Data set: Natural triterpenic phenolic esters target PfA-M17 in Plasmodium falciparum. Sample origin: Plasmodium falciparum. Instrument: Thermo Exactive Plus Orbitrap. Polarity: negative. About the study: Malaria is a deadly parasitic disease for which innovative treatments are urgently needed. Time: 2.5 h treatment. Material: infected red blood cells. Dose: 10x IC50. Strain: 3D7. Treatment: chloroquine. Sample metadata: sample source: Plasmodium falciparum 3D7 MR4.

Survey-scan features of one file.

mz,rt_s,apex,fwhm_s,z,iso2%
174.952,869,8.2e5,9,-,-
217.071,870,3.0e6,2,-,-
481.008,870,1.3e6,6,1,4
401.338,870,8.9e5,14,-,-
718.304,870,8.8e5,6,1,9
174.960,870,8.6e5,10,-,-
212.129,870,5.3e5,19,-,-
329.280,870,1.2e6,12,1,-
369.589,871,6.2e5,5,2,-
217.071,872,5.0e6,4,1,1
224.056,872,1.1e6,6,1,-
331.260,872,6.6e5,9,1,-
191.092,874,4.1e6,8,-,-
156.103,875,3.7e6,3,-,-
187.061,875,7.6e5,6,1,-
256.228,875,6.6e5,8,1,-
170.118,875,6.5e5,58,1,-
268.132,876,2.8e6,11,1,34
264.137,876,8.5e5,11,-,-
169.048,877,7.4e5,47,-,-
173.082,878,3.1e6,5,-,-
214.181,879,3.9e6,29,-,-
143.071,879,2.2e6,8,1,-
292.176,879,9.0e5,14,-,-
121.029,879,2.6e6,2,-,-
670.328,879,5.6e5,6,2,-
156.103,880,4.4e6,12,-,-
343.260,880,8.8e5,17,1,-
191.092,881,3.6e6,7,-,-
131.071,882,1.1e6,6,1,-
390.249,882,7.5e5,6,1,-
139.076,882,5.7e5,6,-,-
208.134,883,1.5e6,9,1,-
174.954,883,7.1e5,5,-,-
392.265,883,2.1e6,7,1,-
450.082,883,1.3e6,5,1,-
317.196,883,5.7e5,6,1,-
388.270,884,6.2e5,9,-,-
333.191,885,7.0e5,8,-,-
404.265,886,9.3e5,7,1,-
241.105,886,9.0e5,7,1,-
343.098,886,7.5e5,7,1,-
327.198,886,6.7e5,5,1,-
203.109,886,1.1e6,8,1,35
244.155,886,1.1e6,37,-,-
174.953,888,7.2e5,17,-,-
305.196,889,1.5e6,6,1,-
171.066,889,1.1e6,7,-,-
191.092,889,3.5e6,17,-,-
286.238,890,2.8e6,7,1,-
141.017,890,2.5e6,30,-,-
146.090,890,3.4e6,7,1,-
187.097,890,1.8e6,12,-,-
291.181,890,5.9e5,5,1,-
610.112,891,3.0e6,7,1,8
304.552,891,1.7e6,6,2,-
144.066,893,4.6e6,2,-,-
282.207,893,3.5e6,3,-,-
359.124,894,1.3e6,5,1,-
247.118,894,8.1e5,6,1,-
282.207,894,3.7e6,3,1,-
345.275,894,3.2e6,9,1,-
143.071,895,2.5e6,7,1,22
279.106,897,9.8e5,7,1,-
333.191,897,9.2e5,7,1,-
300.181,897,6.2e5,36,1,-
347.171,897,3.5e6,5,1,-
406.244,898,1.5e6,10,1,-
156.103,898,3.4e6,7,-,-
402.249,898,2.7e6,9,1,2
238.072,899,8.0e5,6,1,-
402.010,899,4.3e6,6,1,2
657.940,899,3.9e6,6,1,4
503.959,899,8.0e5,6,-,-
240.485,900,1.3e6,6,2,-
723.468,900,7.8e5,4,-,-
188.092,901,3.0e6,7,1,-
156.946,901,2.7e6,9,-,-
362.602,901,5.8e5,6,2,-
354.922,901,5.3e5,6,-,-
232.155,901,5.4e6,13,-,-
156.103,901,4.7e6,5,-,-
225.113,901,2.1e6,6,1,-
345.239,902,1.4e6,17,1,-
316.212,902,1.2e6,9,1,-
354.983,902,1.1e6,5,1,-
217.071,902,4.1e6,3,1,2
264.951,902,2.5e6,2,-,-
242.212,902,1.2e6,8,1,-
547.732,903,4.3e6,4,2,-
396.993,903,1.2e6,5,1,-
286.165,903,1.2e6,7,1,-
328.249,903,4.5e6,8,1,-
264.137,903,2.6e6,9,1,32
579.026,903,2.3e6,5,1,-
747.935,904,1.1e6,3,1,-
354.974,904,9.4e5,5,-,-
189.076,905,1.1e6,5,1,-
202.108,905,9.1e5,3,-,-
111.081,906,3.6e6,9,-,-
159.066,906,2.0e6,2,-,-
171.066,906,1.6e6,3,1,-
137.024,906,1.4e6,2,-,-
796.869,906,2.1e6,4,1,7
706.874,906,1.7e6,5,1,6
184.985,906,1.4e6,3,-,-
552.892,906,7.7e5,6,1,-
982.083,906,7.5e5,3,1,11
246.941,906,6.0e5,6,-,-
278.967,906,5.4e5,6,-,-
241.317,907,1.8e6,6,-,-
442.919,907,6.3e5,7,-,-
176.936,907,5.4e5,4,-,-
202.108,907,1.3e6,2,-,-
290.948,907,1.3e6,5,-,-
998.077,908,8.9e5,5,1,-
441.919,908,8.5e5,7,-,-
204.124,908,5.5e5,13,-,-
159.066,909,2.7e6,10,1,-
191.019,909,3.4e6,33,-,-
202.108,909,1.2e6,5,-,-
258.207,910,1.3e6,9,1,-
155.071,910,3.8e6,7,-,-
191.092,910,3.4e6,11,-,-
264.959,910,2.7e6,3,-,-
286.933,910,1.7e6,9,-,-
534.196,910,6.7e5,5,1,-
933.328,910,6.5e5,3,1,14
243.171,910,5.5e5,14,-,-
642.124,911,7.2e5,5,1,-
185.081,911,2.8e6,2,-,-
143.071,911,2.7e6,2,-,-
141.017,911,1.3e6,10,-,-
272.222,911,8.9e5,6,1,-
203.092,911,7.6e5,9,1,-
198.113,911,5.7e5,45,1,-
170.082,912,3.6e6,2,-,-
350.920,912,2.1e6,5,-,-
282.207,912,2.0e6,12,1,-
471.214,912,1.1e6,5,2,-
200.129,912,9.9e5,7,1,-
214.181,913,3.5e6,11,-,-
397.306,913,1.5e6,8,1,-
256.228,913,9.6e5,10,1,-
182.988,913,8.2e5,22,-,-
230.176,913,5.9e5,21,-,-
302.233,914,1.6e6,9,-,-
162.982,914,1.0e6,5,-,-
308.978,914,6.0e5,5,-,-
185.081,914,5.1e6,3,1,-
241.478,914,1.0e6,2,-,-
418.955,914,9.7e5,6,-,-
442.016,915,4.7e6,6,1,2
723.191,915,3.5e6,6,1,6
400.944,915,2.7e6,5,1,4
260.487,915,1.1e6,5,-,-
428.131,915,9.8e5,6,2,-
504.943,915,8.7e5,4,-,-
860.133,915,7.7e5,4,1,-
703.680,915,6.4e5,4,2,-
684.169,915,1.4e6,5,1,-
258.170,915,6.5e5,19,-,-
371.538,916,3.8e6,5,2,-
744.083,916,2.1e6,5,1,7
199.968,916,8.6e5,5,-,-
296.186,917,1.9e6,8,1,-
287.197,917,8.7e5,8,1,-
246.941,917,3.6e6,5,1,-
191.019,917,2.9e6,14,-,-
415.353,917,2.6e6,13,-,-
158.923,917,6.1e5,3,-,-
244.155,918,4.2e6,3,1,-
274.165,918,3.0e6,6,-,-
506.006,918,2.7e6,6,-,-
391.309,918,9.8e5,13,1,34
506.016,918,6.3e5,6,-,-
715.194,918,5.3e5,5,2,-
482.979,918,8.4e5,6,1,-
145.087,919,4.4e6,3,-,-
284.222,919,3.1e6,7,1,-
300.217,919,8.8e5,8,1,-
528.235,919,7.0e5,6,2,-
252.992,919,2.3e6,6,2,-
883.160,919,1.1e6,11,1,9
325.601,919,9.1e5,5,2,-
230.139,919,8.3e5,12,1,-
416.357,919,6.0e5,14,-,-
126.500,920,5.7e5,7,-,-
158.923,920,5.4e5,9,-,-
506.011,921,7.8e5,9,1,-
258.134,921,6.1e5,12,1,-
506.002,922,1.6e6,7,1,-
366.928,922,8.7e5,10,-,-
274.166,923,3.8e6,12,1,-
239.987,923,7.5e5,6,-,-
154.123,923,3.8e6,3,-,-
401.015,923,1.8e6,6,1,-
200.092,923,1.3e6,6,1,-
527.969,923,9.6e5,12,1,-
244.191,923,7.0e5,10,1,-
